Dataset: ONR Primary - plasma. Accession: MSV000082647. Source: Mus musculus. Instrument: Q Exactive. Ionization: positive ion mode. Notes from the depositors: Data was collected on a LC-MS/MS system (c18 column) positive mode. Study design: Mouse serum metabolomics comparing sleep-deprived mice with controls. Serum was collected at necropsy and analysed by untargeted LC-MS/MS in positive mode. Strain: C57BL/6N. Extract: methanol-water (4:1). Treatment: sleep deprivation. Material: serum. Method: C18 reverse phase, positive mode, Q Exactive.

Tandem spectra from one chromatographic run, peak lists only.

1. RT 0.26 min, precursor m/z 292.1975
Peak m/z	Rel. Int.
180.0996	3.8
176.0410	9.5
175.1190	46.7
164.9204	3.5
140.0682	53.1
134.0189	3.9
118.0863	100.0
116.0706	4.1
70.0655	2.6
60.0561	4.0

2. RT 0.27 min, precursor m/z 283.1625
Peak m/z	Rel. Int.
283.1625	11.1
167.0875	3.2
166.0840	100.0
140.0682	55.8

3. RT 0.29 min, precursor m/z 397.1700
Peak m/z	Rel. Int.
280.0917	37.6
221.0188	26.0
217.0685	100.0
203.0527	68.1
191.0403	31.8
169.9860	49.9
164.0294	38.3
162.0504	22.1
135.0028	24.6
80.9481	22.0

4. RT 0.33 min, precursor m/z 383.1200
Peak m/z	Rel. Int.
236.9980	100.0
207.0629	11.6
203.0525	74.4
194.0225	12.0
174.0142	13.1
169.9858	75.1
164.9199	18.1
154.9692	24.2
140.0682	31.0
132.9871	51.3

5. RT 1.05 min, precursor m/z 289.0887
Peak m/z	Rel. Int.
289.0891	100.0
284.0695	3.9
279.0657	4.5
261.0542	21.1
248.9739	2.5
248.9006	2.5
231.0832	13.2
215.0493	2.7
192.0480	8.2
56.9652	3.5

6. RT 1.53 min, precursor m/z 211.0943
Peak m/z	Rel. Int.
211.0935	32.3
193.9300	100.0
188.9242	77.3
187.9176	10.2
170.9142	28.6
154.9904	15.8
131.9740	22.1
128.9508	24.4
113.9637	89.5
84.9598	16.1

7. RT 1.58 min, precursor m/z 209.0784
Peak m/z	Rel. Int.
209.0785	30.5
186.9648	4.5
178.0862	23.5
167.0129	3.3
150.0914	9.8
149.0598	14.8
143.9967	25.7
125.9859	21.1
102.9702	12.7
84.9598	100.0

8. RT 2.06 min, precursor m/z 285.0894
Peak m/z	Rel. Int.
232.2122	5.4
219.9958	6.0
198.0581	100.0
186.0600	6.5
170.0619	5.6
160.0276	7.6
142.0179	19.0
113.0197	4.5
72.0808	7.2

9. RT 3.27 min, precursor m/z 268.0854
Peak m/z	Rel. Int.
268.0867	17.5
263.0804	36.0
250.0746	10.8
245.0694	100.0
245.0469	11.6
227.0589	51.1
209.0490	12.3
171.0327	5.3
105.0339	4.1
95.0856	4.4

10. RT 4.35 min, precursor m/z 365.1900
Peak m/z	Rel. Int.
365.1936	100.0
347.1839	11.1
338.2645	5.9
331.1158	7.1
281.3401	7.4
242.8187	6.1
180.0734	5.7
138.0214	8.6
93.0701	6.5
71.0656	5.2

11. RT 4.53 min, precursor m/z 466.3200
Peak m/z	Rel. Int.
466.3166	100.0
448.3015	1.1
320.2571	9.0
303.2516	5.2
302.2472	47.3
274.2540	1.4
153.9138	1.2
138.0069	1.2
120.0808	6.3
69.0336	1.3

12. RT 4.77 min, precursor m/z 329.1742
Peak m/z	Rel. Int.
329.1726	100.0
283.1689	86.9
265.1579	32.1
255.1738	90.3
237.1631	56.1
187.1113	27.1
185.0960	33.6
171.1167	27.2
81.0699	29.3
69.0702	36.3

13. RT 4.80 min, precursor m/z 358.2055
Peak m/z	Rel. Int.
358.2034	36.7
353.1999	11.8
349.2056	3.9
336.1928	12.1
335.1892	100.0
318.1822	4.2
317.1789	70.8
295.2268	3.7
109.1014	3.8
81.0701	5.6

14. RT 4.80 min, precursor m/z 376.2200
Peak m/z	Rel. Int.
358.2058	21.2
353.1992	7.9
336.1925	12.6
335.1884	100.0
329.1265	5.2
318.1830	4.4
317.1783	57.8
145.1011	3.8
95.0854	5.9
92.9485	3.8

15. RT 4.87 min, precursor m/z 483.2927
Peak m/z	Rel. Int.
483.2949	100.0
307.7010	1.8
210.9351	1.8
131.8918	1.6
96.1166	1.6

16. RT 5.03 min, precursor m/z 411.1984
Peak m/z	Rel. Int.
411.1947	100.0
299.0917	2.6
173.1322	3.2
159.1163	2.9
141.9986	2.8
121.1007	4.2
119.0856	2.9
107.0854	2.9
95.0855	5.0
81.0700	2.5

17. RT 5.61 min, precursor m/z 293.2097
Peak m/z	Rel. Int.
293.2087	100.0
275.2004	30.1
251.2007	20.4
251.1446	14.1
109.1012	15.8
95.0856	35.6
93.0700	20.3
91.0544	14.1
81.0701	36.5
67.0547	16.4

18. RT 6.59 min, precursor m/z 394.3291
Peak m/z	Rel. Int.
394.3294	100.0
353.1927	1.6

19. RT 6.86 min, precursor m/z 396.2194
Peak m/z	Rel. Int.
379.2132	3.4
378.2081	40.3
356.2084	10.9
355.2025	95.0
353.1790	8.7
338.1853	9.9
337.1822	100.0
335.1668	40.5
333.1512	3.6
331.1365	4.0

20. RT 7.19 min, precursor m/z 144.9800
Peak m/z	Rel. Int.
144.9821	14.0
131.9616	2.5
121.9661	100.0
103.9555	16.9
62.9295	22.0

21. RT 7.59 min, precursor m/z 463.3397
Peak m/z	Rel. Int.
463.3466	100.0
342.9765	4.9
334.1833	6.9
264.2418	4.7
193.8621	4.7
123.0436	4.9
109.1013	5.0
95.0856	8.1
81.0701	6.1
67.0546	5.9

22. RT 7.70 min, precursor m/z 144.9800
Peak m/z	Rel. Int.
144.9821	13.5
131.9617	3.3
121.9661	100.0
103.9556	19.8
62.9294	22.4

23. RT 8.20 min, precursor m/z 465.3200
Peak m/z	Rel. Int.
424.2773	99.6
423.2718	100.0
388.8469	48.1
135.1171	51.4
81.0704	57.7
73.9055	32.9
69.0704	46.1
67.0546	36.3
61.9753	33.0
59.0499	39.2

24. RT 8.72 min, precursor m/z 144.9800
Peak m/z	Rel. Int.
144.9821	12.8
131.9617	4.0
121.9661	100.0
103.9556	23.3
62.9295	21.0

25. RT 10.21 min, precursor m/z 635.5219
Peak m/z	Rel. Int.
635.5221	100.0
192.8521	4.7
115.9642	6.7
104.1125	4.1
83.0169	4.7
63.8856	4.2
63.0142	4.5
62.0699	3.7
59.0496	21.4

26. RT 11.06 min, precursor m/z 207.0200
Peak m/z	Rel. Int.
207.0175	5.3
184.0016	9.9
165.9910	6.6
156.9908	19.3
133.9746	21.7
129.9798	2.4
116.9724	4.4
115.9641	100.0

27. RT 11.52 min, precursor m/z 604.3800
Peak m/z	Rel. Int.
504.3737	8.2
341.7313	6.6
263.1643	40.8
207.1020	40.1
177.1276	100.0
133.9745	11.0
115.9641	10.4
87.0441	31.3

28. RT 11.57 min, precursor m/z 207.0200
Peak m/z	Rel. Int.
207.0175	5.5
184.0017	9.8
165.9911	6.8
156.9908	18.0
138.9802	2.2
133.9747	19.4
116.9726	3.8
115.9642	100.0

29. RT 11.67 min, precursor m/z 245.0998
Peak m/z	Rel. Int.
245.0996	98.0
203.9716	34.3
203.0930	6.3
198.9651	5.3
180.9550	100.0
163.0981	16.2
162.9443	6.1
134.9624	25.8
118.9673	7.9
116.9518	66.0

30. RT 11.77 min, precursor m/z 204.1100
Peak m/z	Rel. Int.
190.9988	5.4
181.0033	59.5
162.9927	28.9
144.9821	37.0
139.9767	15.5
135.9818	2.4
121.9661	100.0
113.9637	5.3
103.9555	13.4
62.9294	7.5

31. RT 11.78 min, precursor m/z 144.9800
Peak m/z	Rel. Int.
144.9821	11.2
131.9616	4.1
121.9661	100.0
103.9556	26.5
62.9295	28.8
